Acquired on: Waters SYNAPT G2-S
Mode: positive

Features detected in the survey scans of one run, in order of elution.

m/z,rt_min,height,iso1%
206.044,11.67,5.0e2,-
313.138,11.69,5.3e2,-
252.108,11.69,4.0e2,-
124.087,11.71,4.9e2,-
236.149,11.73,1.3e3,-
315.083,11.73,1.2e3,20
381.147,11.73,4.6e2,-
459.196,11.73,4.4e2,-
164.091,11.73,3.9e2,-
334.337,11.74,1.4e3,11
136.062,11.74,1.1e3,-
325.160,11.74,1.0e3,-
487.156,11.74,6.6e2,-
667.229,11.76,4.5e2,-
831.304,11.76,4.1e2,-
846.305,11.78,1.5e3,38
659.228,11.83,4.6e2,-
256.118,11.89,5.5e2,-
283.128,11.91,6.8e2,-
423.197,11.91,3.8e2,-
288.227,11.93,8.0e2,-
834.247,11.96,4.5e2,-
210.112,11.98,5.9e2,-
835.230,11.98,4.1e2,84
401.119,11.99,8.6e2,-
515.538,11.99,4.0e2,-
240.232,12.01,4.0e2,-
255.106,12.01,4.0e2,-
385.146,12.03,6.5e2,-
762.217,12.03,4.4e2,-
832.228,12.08,8.5e2,-
313.140,12.13,5.5e2,-
458.472,12.16,1.3e3,-
638.300,12.16,4.7e2,-
471.184,12.18,4.5e2,-
118.087,12.21,4.1e2,-
401.120,12.25,8.4e2,-
385.147,12.25,6.7e2,-
687.196,12.25,5.0e2,54
557.219,12.26,3.9e2,-
101.009,12.31,4.0e2,-
833.228,12.35,6.3e2,-
117.844,12.35,4.0e2,-
115.771,12.37,1.3e3,-
487.211,12.37,1.2e3,-
115.890,12.37,8.8e2,-
115.708,12.37,8.1e2,-
115.310,12.37,5.2e2,-
115.376,12.39,1.4e3,-
115.395,12.39,7.9e2,-
115.834,12.39,7.3e2,-
115.297,12.39,6.5e2,-
115.226,12.39,6.3e2,-
115.278,12.39,5.8e2,-
115.213,12.39,5.6e2,-
115.966,12.39,4.9e2,-
126.022,12.39,4.7e2,-
115.903,12.41,1.2e3,-
115.380,12.41,9.9e2,-
182.200,12.41,8.2e2,-
182.978,12.41,8.1e2,-
115.200,12.41,5.5e2,-
115.207,12.41,4.3e2,-
115.303,12.43,1.1e3,-
115.271,12.43,9.1e2,-
182.059,12.43,9.0e2,-
115.685,12.43,8.3e2,-
182.041,12.43,7.5e2,-
182.895,12.43,7.2e2,-
115.461,12.43,6.4e2,-
115.471,12.43,6.3e2,-
115.444,12.43,5.7e2,-
117.861,12.43,5.5e2,-
183.000,12.43,4.9e2,-
115.962,12.43,4.8e2,-
115.429,12.45,1.5e3,-
115.875,12.45,1.2e3,-
115.407,12.45,1.1e3,-
182.763,12.45,1.1e3,-
115.441,12.45,1.0e3,-
115.715,12.45,9.9e2,-
182.873,12.45,9.9e2,-
182.345,12.45,9.9e2,-
182.108,12.45,9.5e2,-
182.186,12.45,8.9e2,-
115.383,12.45,8.9e2,-
115.275,12.45,8.5e2,-
115.790,12.45,8.3e2,-
182.049,12.45,8.2e2,47
182.271,12.45,8.1e2,-
182.308,12.45,7.7e2,-
115.480,12.45,7.5e2,-
115.236,12.45,7.5e2,-
182.033,12.45,7.0e2,-
182.604,12.45,6.7e2,-
115.229,12.45,6.0e2,-
182.328,12.45,6.0e2,-
115.990,12.45,5.8e2,-
182.994,12.45,5.0e2,-
116.275,12.45,4.0e2,-
